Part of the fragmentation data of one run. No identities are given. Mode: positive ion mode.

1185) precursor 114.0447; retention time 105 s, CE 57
51.060|5
72.045|27
86.072|100
104.082|16

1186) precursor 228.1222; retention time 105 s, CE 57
114.066|100
115.070|71

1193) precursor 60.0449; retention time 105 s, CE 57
60.045|100
60.081|22

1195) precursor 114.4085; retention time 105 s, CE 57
72.045|19
86.072|100
104.082|17

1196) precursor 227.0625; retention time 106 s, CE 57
114.066|100

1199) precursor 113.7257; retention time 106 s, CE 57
72.045|19
86.072|100
104.082|19

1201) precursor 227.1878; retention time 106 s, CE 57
114.066|100

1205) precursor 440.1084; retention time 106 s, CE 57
72.938|6
114.066|10
114.959|13
158.002|5
170.001|10
185.996|14
188.012|7
204.007|27
228.018|23
229.039|13
281.044|8
299.055|100
327.050|10
412.115|5

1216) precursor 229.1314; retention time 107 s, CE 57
114.066|100
115.070|72
116.071|62
116.107|4

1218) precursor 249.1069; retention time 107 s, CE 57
136.048|100

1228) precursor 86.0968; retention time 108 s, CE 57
69.070|9
86.097|100

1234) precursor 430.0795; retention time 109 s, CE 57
90.904|41
108.914|7
114.067|38
132.925|4
149.940|7
150.935|8
179.951|5
203.962|14
204.006|5
221.973|82
239.984|7
299.054|14
317.021|100
335.032|9

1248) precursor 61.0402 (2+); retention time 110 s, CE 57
55.760|1
61.040|100

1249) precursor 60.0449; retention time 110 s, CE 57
60.045|100
60.064|20
60.081|4

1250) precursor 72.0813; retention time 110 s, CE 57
72.081|100

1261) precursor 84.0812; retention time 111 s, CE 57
56.050|21
59.876|11
63.314|10
69.113|12
84.081|100

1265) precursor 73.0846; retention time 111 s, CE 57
56.050|4
56.058|1
73.085|100

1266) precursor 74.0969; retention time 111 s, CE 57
56.050|1
57.053|1
57.070|4
74.097|100

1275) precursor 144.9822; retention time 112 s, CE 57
62.930|73
121.966|100

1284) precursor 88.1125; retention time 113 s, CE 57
60.081|4
70.066|4
88.112|100

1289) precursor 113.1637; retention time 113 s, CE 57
66.116|5
68.130|2
69.138|35
113.164|100

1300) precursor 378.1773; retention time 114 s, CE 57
114.066|100

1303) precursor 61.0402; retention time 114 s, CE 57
61.040|100

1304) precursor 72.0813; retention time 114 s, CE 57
55.055|1
72.081|100

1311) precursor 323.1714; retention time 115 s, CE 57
59.061|100

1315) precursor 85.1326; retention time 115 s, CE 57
62.087|66
65.076|100

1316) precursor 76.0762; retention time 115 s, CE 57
58.066|100
59.074|56
76.076|30

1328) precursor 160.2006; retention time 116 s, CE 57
58.066|24
59.074|19
76.076|100

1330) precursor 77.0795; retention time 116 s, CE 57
59.069|100
60.077|67
77.079|31

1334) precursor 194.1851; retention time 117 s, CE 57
110.060|100

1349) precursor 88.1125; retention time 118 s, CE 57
53.039|6
60.081|6
70.066|100
71.050|9
88.113|85

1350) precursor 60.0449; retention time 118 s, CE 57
59.069|5
60.045|100
60.058|20
60.064|62
60.081|17

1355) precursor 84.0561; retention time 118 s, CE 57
57.045|8
84.056|100

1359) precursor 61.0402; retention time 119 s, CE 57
61.040|100

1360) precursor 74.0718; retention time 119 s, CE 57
57.045|100
74.072|36

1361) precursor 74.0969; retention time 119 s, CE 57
57.045|100
74.097|11

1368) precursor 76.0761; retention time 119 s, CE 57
58.066|100
59.074|59
76.076|30

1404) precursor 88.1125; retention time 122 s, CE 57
60.081|6
65.945|3
70.066|19
88.113|100

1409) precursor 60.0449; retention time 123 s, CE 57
60.045|100
60.058|24
60.064|75

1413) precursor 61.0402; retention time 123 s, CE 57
61.040|100
61.067|1

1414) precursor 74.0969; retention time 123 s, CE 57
56.050|99
57.034|36
57.070|10
74.097|100

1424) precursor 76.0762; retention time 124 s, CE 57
58.066|100
59.074|58
76.076|29

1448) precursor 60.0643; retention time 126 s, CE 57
60.045|100
60.058|28
60.064|100

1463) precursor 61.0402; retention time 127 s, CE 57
53.998|1
57.066|1
61.040|100

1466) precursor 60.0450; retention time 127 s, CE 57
60.045|100
60.058|23
60.064|92

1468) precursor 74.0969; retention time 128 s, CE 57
56.050|3
57.034|2
57.070|10
74.097|100

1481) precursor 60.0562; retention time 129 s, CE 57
60.045|13
60.056|100
60.064|13

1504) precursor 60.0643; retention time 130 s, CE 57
60.045|49
60.056|100
60.064|50

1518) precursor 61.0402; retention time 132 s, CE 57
61.040|100

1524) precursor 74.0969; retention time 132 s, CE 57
56.050|2
57.034|1
57.045|1
57.070|13
74.097|100

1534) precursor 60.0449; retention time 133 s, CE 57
52.515|1
57.289|1
57.889|1
60.045|100

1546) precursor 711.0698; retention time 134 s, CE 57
71.038|11
88.064|20
177.045|35
179.041|32
283.050|62
285.047|97
287.045|23
336.055|52
338.050|100
340.048|43
663.532|11

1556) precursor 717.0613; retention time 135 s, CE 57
71.038|18
88.064|11
177.043|13
179.041|44
181.037|21
285.047|58
287.045|100
289.041|38
331.214|12
338.051|26
340.046|65
342.046|53

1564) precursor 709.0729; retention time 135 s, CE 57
88.064|17
177.044|48
259.748|11
283.051|97
285.047|59
336.054|100
338.052|54
547.892|13
556.465|13
640.299|13
663.420|12

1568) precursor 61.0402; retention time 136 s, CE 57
61.040|100

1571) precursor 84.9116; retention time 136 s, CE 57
84.912|100

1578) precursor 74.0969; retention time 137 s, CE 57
56.050|1
56.760|1
57.071|10
62.648|1
70.622|1
74.097|100

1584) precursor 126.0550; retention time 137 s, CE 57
54.409|9
126.055|100

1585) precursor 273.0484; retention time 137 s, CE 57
105.187|3
160.613|4
237.573|4
273.048|100

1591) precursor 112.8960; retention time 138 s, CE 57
57.754|7
70.737|6
70.911|7
112.896|100

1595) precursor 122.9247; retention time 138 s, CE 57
79.054|46
80.050|100
96.045|55
102.129|48

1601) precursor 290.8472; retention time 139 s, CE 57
122.925|100
206.886|15

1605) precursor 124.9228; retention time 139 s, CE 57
84.045|100
116.965|18

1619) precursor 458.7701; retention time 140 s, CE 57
122.925|79
206.864|6
206.886|100
290.847|13

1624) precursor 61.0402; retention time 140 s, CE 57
50.641|2
61.040|100

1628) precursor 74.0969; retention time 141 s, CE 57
56.050|1
57.070|18
70.937|1
74.097|100

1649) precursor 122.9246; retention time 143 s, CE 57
80.050|100
104.916|30

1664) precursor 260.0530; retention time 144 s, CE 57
71.050|6
72.065|6
85.029|7
111.047|6
115.915|6
126.066|7
167.983|8
260.053|100

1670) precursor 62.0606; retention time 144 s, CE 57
62.061|100

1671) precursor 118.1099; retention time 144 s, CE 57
58.066|100
59.074|50

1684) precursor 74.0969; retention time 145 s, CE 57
56.050|2
57.070|24
74.097|100

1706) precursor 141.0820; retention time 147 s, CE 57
62.015|9
66.043|100
76.028|6
78.009|6
81.064|6
89.054|8
90.060|7
93.064|21
94.071|64
95.049|7
95.069|5
109.026|6
113.088|5
141.082|48

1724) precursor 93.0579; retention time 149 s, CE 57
51.173|30
55.438|32
62.618|32
93.058|100

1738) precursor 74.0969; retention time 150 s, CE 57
56.050|3
57.070|27
74.097|100

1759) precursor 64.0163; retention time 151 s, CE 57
51.063|72
51.532|80
52.264|85
54.510|92
55.224|86
57.056|81
57.285|72
57.349|80
58.006|85
58.462|84
58.670|100
58.687|94
59.087|75
61.966|99

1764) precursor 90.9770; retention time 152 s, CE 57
55.494|34
55.886|31
60.353|36
65.039|100
66.430|42
73.085|60

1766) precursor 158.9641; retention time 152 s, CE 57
90.977|100

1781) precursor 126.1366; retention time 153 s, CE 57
61.093|9
62.089|59
62.095|12
98.061|13
108.012|100
126.137|17

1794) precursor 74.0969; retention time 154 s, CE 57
56.050|2
57.034|1
57.070|24
74.097|100

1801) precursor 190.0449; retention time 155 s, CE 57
57.045|1
60.081|2
83.896|1
84.045|2
84.081|2
85.065|1
95.060|2
130.049|3
144.113|4
146.057|2
146.080|2
149.023|2
190.045|100

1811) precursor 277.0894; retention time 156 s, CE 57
85.029|3
86.032|1
87.044|1
109.076|1
277.089|100

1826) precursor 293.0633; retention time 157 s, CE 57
79.224|3
101.060|14
102.488|3
137.935|3
293.063|100

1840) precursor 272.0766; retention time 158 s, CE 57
96.045|100

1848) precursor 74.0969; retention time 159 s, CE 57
56.050|3
57.070|24
74.097|100

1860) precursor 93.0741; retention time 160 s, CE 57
56.046|12
58.773|15
75.622|17
85.022|14
93.074|100

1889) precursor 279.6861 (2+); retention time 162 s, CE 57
57.070|6
58.066|23
60.081|4
65.039|5
67.055|4
70.066|15
84.081|18
120.081|12
149.023|35
150.027|4
183.150|8
206.152|14
279.686|100
306.217|8

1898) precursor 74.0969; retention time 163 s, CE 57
56.050|13
57.034|4
57.070|22
74.097|100

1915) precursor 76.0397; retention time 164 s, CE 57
54.050|6
58.066|55
59.074|25
69.122|7
76.040|100

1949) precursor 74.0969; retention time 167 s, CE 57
56.050|2
57.070|22
74.097|100

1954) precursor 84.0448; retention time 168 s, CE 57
56.050|56
84.045|100

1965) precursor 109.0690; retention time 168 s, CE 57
63.064|100
91.059|16

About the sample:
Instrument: Thermo Q Exactive HF hybrid Orbitrap
Medium: Brain Heart Infusion
Run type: medium control
Material: bacterial growth medium
This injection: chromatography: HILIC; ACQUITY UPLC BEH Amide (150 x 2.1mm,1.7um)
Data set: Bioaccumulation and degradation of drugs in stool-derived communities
